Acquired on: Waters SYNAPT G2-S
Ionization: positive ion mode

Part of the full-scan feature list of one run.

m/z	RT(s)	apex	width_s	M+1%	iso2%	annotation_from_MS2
249.112	353	7.5e3	17	-	-
125.097	353	6.0e3	17	-	-
189.092	353	4.3e3	17	-	-
203.108	353	3.6e3	20	-	-
153.056	353	3.4e3	41	-	-
223.170	353	3.2e3	20	-	-
369.152	357	2.8e4	22	-	-
365.193	357	7.1e3	12	-	-
473.199	357	5.6e3	20	-	-
237.186	357	4.7e3	17	-	-
409.184	357	4.4e3	28	-	-
469.204	362	5.0e4	17	-	-
288.217	362	4.3e4	22	-	-
411.163	362	1.2e4	22	-	-
295.205	362	1.1e4	17	-	-
341.121	362	1.1e4	17	-	-
298.202	362	6.4e3	17	-	-
235.170	362	6.3e3	17	-	-
293.173	362	5.9e3	25	-	-
467.189	362	5.2e3	17	-	-
411.200	362	4.9e3	22	-	-
330.172	362	4.5e3	29	-	-
223.096	362	3.9e3	25	-	-
278.176	365	3.9e5	17	-	-	C16H24NO3+
330.228	365	3.5e5	13	16	2
454.207	365	1.6e5	20	27	-
476.189	365	5.6e4	25	-	-
165.092	365	2.9e4	17	-	-
455.225	365	1.7e4	20	-	-
450.176	365	1.6e4	37	-	-
293.136	365	8.7e3	17	-	-
463.157	365	6.9e3	13	-	-
151.076	365	3.5e3	20	-	-
137.097	365	3.2e3	17	-	-
253.144	370	1.2e5	16	-	-
314.223	370	1.1e5	20	9	-
308.186	370	6.4e4	12	18	-
123.117	370	2.6e4	16	-	-
275.126	370	2.5e4	16	-	-
455.188	370	1.2e4	16	24	-
229.086	370	1.1e4	29	-	-
501.230	370	6.7e3	25	-	-
249.112	370	6.3e3	16	-	-
385.147	370	5.8e3	25	-	-
453.209	370	4.8e3	74	-	-
298.142	370	3.1e3	20	-	-
464.191	374	2.5e5	25	-	-	C23H30NO9+
145.065	374	1.9e5	17	-	-
565.261	374	4.3e4	12	29	-
115.055	374	3.7e4	17	-	-
163.076	374	2.3e4	20	-	-
117.070	374	1.7e4	17	-	-
313.217	374	1.6e4	29	-	-
486.173	374	1.4e4	29	-	-
529.261	374	1.3e4	16	-	-
255.211	374	9.9e3	17	-	-
119.086	374	8.7e3	17	-	-
507.258	374	8.0e3	20	-	-
277.141	374	7.6e3	16	-	-
217.159	374	7.1e3	17	-	-
290.175	374	6.2e3	37	-	-
131.086	374	6.0e3	34	-	-
273.110	374	5.5e3	58	-	-
159.117	374	4.6e3	63	-	-
203.071	374	3.5e3	17	-	-
471.220	374	3.0e3	17	-	-
300.217	377	6.2e5	16	-	-
457.204	377	2.3e5	12	-	-
475.247	377	2.1e5	25	-	-
223.170	377	2.4e4	12	-	-
473.174	377	1.6e4	32	-	-
151.112	377	1.1e4	29	-	-
302.223	377	1.0e4	29	-	-
133.102	377	9.9e3	24	-	-
318.210	377	9.4e3	17	-	-
281.173	377	9.0e3	20	-	-
187.148	377	8.4e3	16	-	-
479.184	377	7.9e3	20	29	-
139.113	377	7.7e3	16	-	-
161.097	377	7.2e3	20	-	-
449.178	377	5.2e3	16	-	-
291.120	377	4.5e3	34	-	-
105.071	377	4.3e3	37	-	-
263.126	377	4.0e3	20	-	-
409.147	377	3.8e3	29	-	-
219.138	377	3.6e3	58	-	-
311.147	377	3.4e3	36	-	-
322.200	377	3.1e3	37	-	-
274.144	382	5.1e4	25	16	-
411.162	382	3.1e4	17	19	-
296.126	382	1.5e4	34	-	-
281.136	382	1.3e4	17	-	-
398.253	382	1.1e4	17	-	-
235.132	382	8.7e3	17	-	-
269.190	382	8.3e3	34	-	-
437.179	382	7.8e3	37	-	-
299.200	382	6.3e3	20	-	-
217.032	382	5.7e3	37	-	-
145.102	382	5.3e3	33	-	-
317.211	382	5.0e3	20	-	-
297.168	382	4.0e3	32	-	-
195.138	382	3.7e3	20	-	-
261.148	382	3.7e3	37	-	-
177.128	382	3.4e3	41	-	-
109.102	382	3.2e3	20	-	-
310.202	386	2.2e6	13	16	-
365.120	386	1.3e5	17	14	-
251.128	386	4.9e4	25	-	-
288.159	386	3.3e4	32	-	-
358.259	386	2.3e4	13	-	-
412.284	386	2.0e4	17	29	-
271.205	386	1.6e4	17	-	-
477.173	386	1.6e4	13	-	-
253.195	386	1.5e4	17	-	-
121.102	386	1.3e4	24	-	-
189.090	386	1.2e4	17	-	-
149.097	386	1.1e4	24	-	-
165.092	386	1.0e4	17	-	-
505.239	386	6.6e3	17	-	-
167.107	386	4.8e3	22	-	-
233.117	386	4.5e3	17	-	-
259.133	386	3.3e3	17	-	-
199.021	391	2.5e4	20	-	-
476.191	391	2.1e4	32	-	-
327.143	391	8.0e3	17	-	-
201.055	391	5.2e3	29	-	-
389.120	391	5.0e3	20	-	-
373.274	391	4.9e3	29	-	-
147.081	391	4.4e3	34	-	-
201.164	391	4.1e3	46	-	-
336.217	394	1.8e5	17	-	-
413.178	394	1.0e5	17	18	-
367.136	394	1.0e5	17	16	-
351.141	394	2.1e4	17	-	-
293.136	394	2.1e4	17	17	-
287.200	394	1.6e4	20	-	-
503.224	394	1.6e4	20	-	-
549.267	394	1.2e4	24	-	-
237.147	394	1.2e4	17	-	-
529.261	394	1.2e4	25	27	-
427.196	394	1.2e4	17	-	-
435.198	394	1.1e4	25	-	-
277.142	394	6.8e3	44	-	-
191.106	394	6.6e3	29	-	-
429.151	394	6.6e3	17	-	-
338.140	394	6.3e3	24	-	-
373.199	394	4.4e3	16	-	-
249.110	394	4.2e3	20	-	-
321.168	394	3.7e3	46	-	-
172.977	394	3.7e3	29	-	-
397.183	394	3.6e3	24	-	-
349.198	394	3.5e3	17	-	-
354.227	394	3.4e3	33	-	-
130.051	394	3.3e3	20	-	-
303.157	394	3.1e3	37	-	-
267.122	394	3.1e3	24	-	-
135.118	399	3.9e4	16	-	-
330.228	399	2.4e4	20	-	-
465.248	399	2.0e4	25	-	-
478.207	399	1.7e4	17	-	-
356.244	399	1.3e4	20	26	-
400.269	399	8.2e3	16	-	-
107.086	399	6.7e3	16	-	-
177.092	399	6.3e3	25	-	-
391.209	399	4.3e3	16	-	-
535.250	399	3.9e3	37	-	-
324.216	399	3.2e3	16	-	-
451.194	403	3.5e4	17	19	-
430.295	403	2.4e4	37	-	-
439.194	403	9.9e3	32	26	-
353.157	403	9.2e3	20	-	-
448.305	403	8.7e3	34	-	-
275.163	403	4.9e3	20	-	-
163.076	403	4.6e3	16	-	-
235.169	403	3.8e3	25	-	-
189.164	403	3.8e3	20	-	-
483.219	403	3.1e3	51	-	-
314.233	406	3.5e5	12	16	-
295.152	406	5.4e4	12	-	-
255.159	406	1.3e4	12	-	-
344.244	406	1.1e4	17	-	-
437.214	406	9.5e3	16	-	-
204.087	406	7.3e3	25	-	-
279.158	406	6.3e3	53	19	-
477.195	406	5.6e3	37	-	-
317.136	406	5.5e3	24	-	-
147.117	406	3.6e3	82	-	-
415.230	406	3.2e3	29	-	-
207.175	406	3.1e3	32	-	-
391.136	411	1.1e4	17	-	-
490.207	411	7.2e3	32	-	-
175.113	411	3.1e3	42	-	-
358.259	415	3.7e4	17	22	-
357.279	415	2.1e4	22	-	-
165.092	415	2.0e4	17	-	-
319.190	415	1.4e4	17	-	-
219.175	415	1.4e4	22	-	-
591.315	415	1.3e4	17	36	-
355.263	415	8.8e3	24	-	-
317.251	415	7.7e3	20	-	-
